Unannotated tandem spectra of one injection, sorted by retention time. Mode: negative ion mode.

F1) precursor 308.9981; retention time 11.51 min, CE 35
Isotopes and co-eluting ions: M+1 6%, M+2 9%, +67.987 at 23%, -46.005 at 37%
mass  Relative intensity
58.9649  78
67.9138  73
96.9595  309
111.8460  76
137.8930  72
146.9948  71
150.9518  76
154.9924  102
160.1823  66
204.9892  999
221.1154  73
224.9954  487
255.0383  77

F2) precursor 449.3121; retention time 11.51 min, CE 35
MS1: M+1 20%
mass  Relative intensity
50.9557  665
96.9006  719
152.9529  704
158.8523  725
194.2430  724
284.9951  999

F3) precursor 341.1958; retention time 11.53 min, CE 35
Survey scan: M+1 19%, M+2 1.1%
mass  Relative intensity
119.0497  13
152.9681  8
157.8622  9
183.0120  94
184.0152  137
185.0078  406
185.0167  66
186.0161  38
186.0240  12
199.0233  7
200.0308  11
216.9893  63
223.9191  8
236.9958  31
254.9857  9
257.0009  13
286.9424  8
341.1936  999

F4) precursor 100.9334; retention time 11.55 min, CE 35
mass  Relative intensity
66.6692  842
84.2630  929
90.1378  999
91.7102  772
92.3351  756
94.9749  839

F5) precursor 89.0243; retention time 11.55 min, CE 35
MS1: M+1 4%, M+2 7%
mass  Relative intensity
51.3283  136
54.3400  143
65.8010  157
71.1978  139
78.2016  129
89.0242  999

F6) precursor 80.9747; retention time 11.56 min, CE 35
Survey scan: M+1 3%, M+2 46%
mass  Relative intensity
51.9942  803
53.0433  909
61.3437  999

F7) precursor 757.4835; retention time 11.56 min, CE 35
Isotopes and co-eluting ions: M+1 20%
mass  Relative intensity
50.0605  12
56.0629  15
78.9587  34
140.0114  53
196.0378  34
253.2171  999
254.2206  588
255.2329  398
256.2361  211
279.9696  14
319.0659  14
319.1216  15
406.7016  14
447.2545  16
452.2782  28
453.2803  21
463.3204  16
635.2931  15
688.4907  104
689.4956  572
690.4985  23
757.4851  39

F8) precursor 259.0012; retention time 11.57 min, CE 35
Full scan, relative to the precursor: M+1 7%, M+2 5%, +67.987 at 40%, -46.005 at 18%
mass  Relative intensity
154.9921  999
174.9984  548
192.9890  124
214.8531  127

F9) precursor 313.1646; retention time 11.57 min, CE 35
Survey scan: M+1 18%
mass  Relative intensity
94.9940  38
96.9553  38
154.8700  40
179.7931  46
183.0119  100
184.0150  110
185.0080  517
185.0166  85
186.0156  75
313.1650  999

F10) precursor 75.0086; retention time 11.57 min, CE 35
mass  Relative intensity
65.1649  408
75.0085  999

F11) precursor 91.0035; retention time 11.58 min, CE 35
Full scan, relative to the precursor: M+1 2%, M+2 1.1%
mass  Relative intensity
51.6833  999
63.2761  879
75.5329  783
76.0958  769
76.5217  960
82.9181  985
83.8532  927

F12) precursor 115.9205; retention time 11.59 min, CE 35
mass  Relative intensity
55.2942  43
55.6390  39
69.6170  42
75.1809  41
78.3503  45
89.0685  49
94.3215  43
96.7360  41
99.9255  999
115.9205  700

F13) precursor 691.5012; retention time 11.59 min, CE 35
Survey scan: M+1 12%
mass  Relative intensity
78.9586  56
125.8939  15
140.0112  53
142.0155  17
196.0379  28
227.2015  60
228.2046  27
253.2172  763
254.2206  999
255.2210  435
255.2348  130
256.2251  90
256.2380  311
257.2393  192
258.2419  34
452.2705  22
454.2836  28
455.2880  19
582.1942  17
657.5972  17
691.5019  493

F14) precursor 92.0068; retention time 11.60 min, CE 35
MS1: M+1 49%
mass  Relative intensity
50.9812  765
52.6087  679
54.8011  762
60.7491  999
77.7037  696

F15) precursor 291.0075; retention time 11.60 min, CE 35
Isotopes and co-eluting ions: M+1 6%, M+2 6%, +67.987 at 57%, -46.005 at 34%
mass  Relative intensity
96.9148  100
99.0755  110
116.9953  329
166.9921  633
186.9987  999
207.0044  368
223.2353  105
262.8687  104

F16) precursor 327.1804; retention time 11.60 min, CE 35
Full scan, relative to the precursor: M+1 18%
mass  Relative intensity
54.9060  34
62.9902  29
81.9214  29
100.8524  33
160.1310  37
176.1174  36
183.0119  88
184.0151  94
185.0078  373
185.0166  69
186.0154  67
242.9861  280
296.0059  33
305.3610  38
327.1810  999

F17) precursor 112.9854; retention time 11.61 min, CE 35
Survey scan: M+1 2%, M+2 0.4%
mass  Relative intensity
68.9955  999
112.9855  21

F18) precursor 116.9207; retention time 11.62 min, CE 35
mass  Relative intensity
52.0341  22
61.9329  25
73.0291  63
99.9255  999
100.9256  60
103.9798  20
106.9803  22

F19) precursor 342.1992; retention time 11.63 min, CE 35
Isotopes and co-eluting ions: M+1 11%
mass  Relative intensity
59.9090  38
112.9850  48
185.0077  197
186.0107  50
342.1982  999

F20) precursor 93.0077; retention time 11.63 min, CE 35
mass  Relative intensity
51.7137  954
53.9339  855
75.3110  893
76.7390  885
83.6072  852
88.3497  999

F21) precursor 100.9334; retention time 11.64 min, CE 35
mass  Relative intensity
52.2596  934
52.3677  999
52.5501  940
60.3401  897
61.3256  856
71.9753  836
73.1506  791
79.4289  803
89.6764  833

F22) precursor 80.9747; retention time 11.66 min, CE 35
mass  Relative intensity
52.8867  961
62.5592  950
70.2207  999

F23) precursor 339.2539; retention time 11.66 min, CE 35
mass  Relative intensity
183.0120  999
184.0200  395
197.0276  39

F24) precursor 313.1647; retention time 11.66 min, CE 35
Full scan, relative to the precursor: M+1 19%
mass  Relative intensity
75.9384  45
94.0898  37
124.0174  45
137.1204  47
143.0273  41
146.9795  40
180.0349  43
183.0115  123
184.0151  192
185.0078  627
185.0167  112
294.9832  46
313.1613  999

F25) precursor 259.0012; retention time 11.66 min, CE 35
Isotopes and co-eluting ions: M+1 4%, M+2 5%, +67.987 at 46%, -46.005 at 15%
mass  Relative intensity
77.0870  84
121.8508  87
149.9802  126
149.9869  109
150.0000  123
150.0201  115
150.0263  100
154.9922  999
174.9986  639
195.0043  106

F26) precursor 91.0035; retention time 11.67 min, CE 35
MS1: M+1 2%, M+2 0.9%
mass  Relative intensity
50.2961  870
56.7403  804
61.8711  984
62.0936  999
72.8651  910

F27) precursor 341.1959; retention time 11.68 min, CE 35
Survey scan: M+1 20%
mass  Relative intensity
71.0771  25
102.9964  24
127.0055  24
183.0118  64
184.0153  82
185.0079  267
185.0167  45
186.0159  136
216.9892  174
217.9927  29
236.9956  110
257.0020  31
341.1969  999

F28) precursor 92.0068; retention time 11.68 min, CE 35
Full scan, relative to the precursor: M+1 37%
mass  Relative intensity
50.4034  940
51.7684  837
62.3513  976
63.4163  821
76.1461  785
79.2819  891
80.8067  774
83.5609  999
86.8275  971

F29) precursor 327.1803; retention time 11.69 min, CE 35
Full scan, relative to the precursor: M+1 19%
mass  Relative intensity
51.0071  36
59.0023  38
72.0971  37
128.1044  46
135.8337  40
148.9294  40
183.0120  151
184.0152  152
185.0078  430
185.0160  73
186.0156  66
242.9861  283
243.8135  46
327.1809  999

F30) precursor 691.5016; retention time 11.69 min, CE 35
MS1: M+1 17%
mass  Relative intensity
78.9586  68
115.0554  17
140.0114  69
152.9953  20
196.0378  28
227.2015  101
228.2049  32
253.2171  763
254.2205  999
255.2233  403
255.2343  187
256.2251  72
256.2379  309
257.2394  232
258.2422  50
276.2036  15
283.2635  25
351.8503  14
376.8580  16
445.0537  18
454.2849  34
502.8720  20
600.4673  15
691.5027  461

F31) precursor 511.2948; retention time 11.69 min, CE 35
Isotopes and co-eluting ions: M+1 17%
mass  Relative intensity
63.8961  22
78.9585  83
111.1043  22
116.1581  24
135.8478  24
140.8526  24
150.8824  22
152.9954  267
153.9988  78
154.9998  39
227.0324  28
281.2484  683
282.2518  774
283.2545  668
490.8705  27
511.2946  999

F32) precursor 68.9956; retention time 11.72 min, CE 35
mass  Relative intensity
58.4717  925
58.9973  999
62.0497  825

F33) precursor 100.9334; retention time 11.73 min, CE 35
mass  Relative intensity
52.6596  830
56.8349  907
66.0317  890
67.5985  883
70.1102  956
70.6535  999
77.9675  968
94.3992  906

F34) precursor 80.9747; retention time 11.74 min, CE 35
mass  Relative intensity
59.8138  864
60.0620  999

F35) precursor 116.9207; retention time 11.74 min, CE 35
mass  Relative intensity
73.0291  77
92.0960  28
98.0509  33
99.9255  999
100.9255  92

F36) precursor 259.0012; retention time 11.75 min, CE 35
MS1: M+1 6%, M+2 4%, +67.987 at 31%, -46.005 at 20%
mass  Relative intensity
78.8963  113
85.0249  112
86.0927  100
91.1289  105
102.9483  249
146.9606  185
154.9922  999
174.9987  837
195.0048  132

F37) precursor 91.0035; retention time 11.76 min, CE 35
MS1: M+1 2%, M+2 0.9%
mass  Relative intensity
66.4800  711
69.6002  698
69.6194  999
72.4555  764
82.4841  731
83.9016  903

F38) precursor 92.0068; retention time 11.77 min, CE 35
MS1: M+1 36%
mass  Relative intensity
67.1189  999
71.3078  906
72.8220  840
86.3267  945

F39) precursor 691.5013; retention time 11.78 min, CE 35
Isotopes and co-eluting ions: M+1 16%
mass  Relative intensity
61.9004  28
66.9329  27
78.9585  90
83.9144  27
140.0115  59
142.0154  39
152.9957  30
196.0378  55
202.8299  29
227.2015  230
228.2052  52
253.2172  873
254.2206  999
255.2233  438
255.2342  240
256.2230  47
256.2375  349
257.2390  197
258.2425  37
272.7769  31
277.1524  32
283.2644  30
318.3550  28
354.0237  29
536.9992  28
645.4526  38
659.3399  31
691.5053  489

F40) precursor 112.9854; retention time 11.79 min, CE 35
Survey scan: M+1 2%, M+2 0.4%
mass  Relative intensity
68.9955  999
112.9852  19

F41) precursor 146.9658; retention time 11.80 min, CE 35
mass  Relative intensity
61.9881  999
102.9316  12

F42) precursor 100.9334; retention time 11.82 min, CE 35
mass  Relative intensity
51.7562  851
52.1186  810
53.3364  913
55.2006  743
55.2931  838
62.2012  999
71.7579  772

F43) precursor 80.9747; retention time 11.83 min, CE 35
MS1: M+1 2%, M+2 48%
mass  Relative intensity
57.0992  999
57.3865  769
57.6519  664
59.0051  719
65.6340  839

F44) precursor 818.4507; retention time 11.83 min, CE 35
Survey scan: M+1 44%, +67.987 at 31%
mass  Relative intensity
78.9585  163
140.0114  79
148.0244  44
160.9759  59
164.9268  133
196.0378  266
223.9636  77
235.9561  43
249.0111  43
253.2171  873
254.2205  72
255.2326  421
279.9899  77
298.0009  136
307.9944  45
353.1630  53
373.1466  73
375.1612  242
383.1750  270
385.1903  84
391.4144  44
472.5204  40
487.4501  48
490.2260  60
534.2146  233
536.2307  391
575.3271  41
818.4494  999

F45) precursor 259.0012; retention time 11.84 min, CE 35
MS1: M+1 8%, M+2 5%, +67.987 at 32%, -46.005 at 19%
mass  Relative intensity
61.9879  501
73.0852  116
84.9380  138
93.9371  115
102.9106  245
102.9483  288
124.0716  113
145.9579  119
146.9385  185
146.9608  395
150.0074  116
154.9925  999
174.9558  241
174.9984  543
191.9458  146

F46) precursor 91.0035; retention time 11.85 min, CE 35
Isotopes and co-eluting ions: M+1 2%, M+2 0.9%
mass  Relative intensity
73.4782  800
83.4042  999

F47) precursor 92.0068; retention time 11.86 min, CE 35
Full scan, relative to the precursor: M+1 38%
mass  Relative intensity
51.9036  830
58.5903  846
67.6601  924
77.5446  971
78.8022  826
90.4149  999

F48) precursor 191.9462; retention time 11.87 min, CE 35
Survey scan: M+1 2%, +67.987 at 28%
mass  Relative intensity
53.9014  35
61.9881  999
72.9874  30
89.8915  31
150.0093  49
163.9508  61

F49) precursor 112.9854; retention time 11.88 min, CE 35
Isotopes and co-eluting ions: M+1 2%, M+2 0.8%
mass  Relative intensity
68.9955  999
112.9853  23

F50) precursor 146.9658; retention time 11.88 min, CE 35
mass  Relative intensity
61.9881  999

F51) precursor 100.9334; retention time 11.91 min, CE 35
mass  Relative intensity
54.8580  904
55.0430  957
66.5210  895
70.2021  846
71.6724  909
88.2074  999

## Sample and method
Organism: Vibrio cholerae
Acquired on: Thermo Fusion Orbitrap
Run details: method: rp neg; strain: N16961 background; material: bacterial cells
Data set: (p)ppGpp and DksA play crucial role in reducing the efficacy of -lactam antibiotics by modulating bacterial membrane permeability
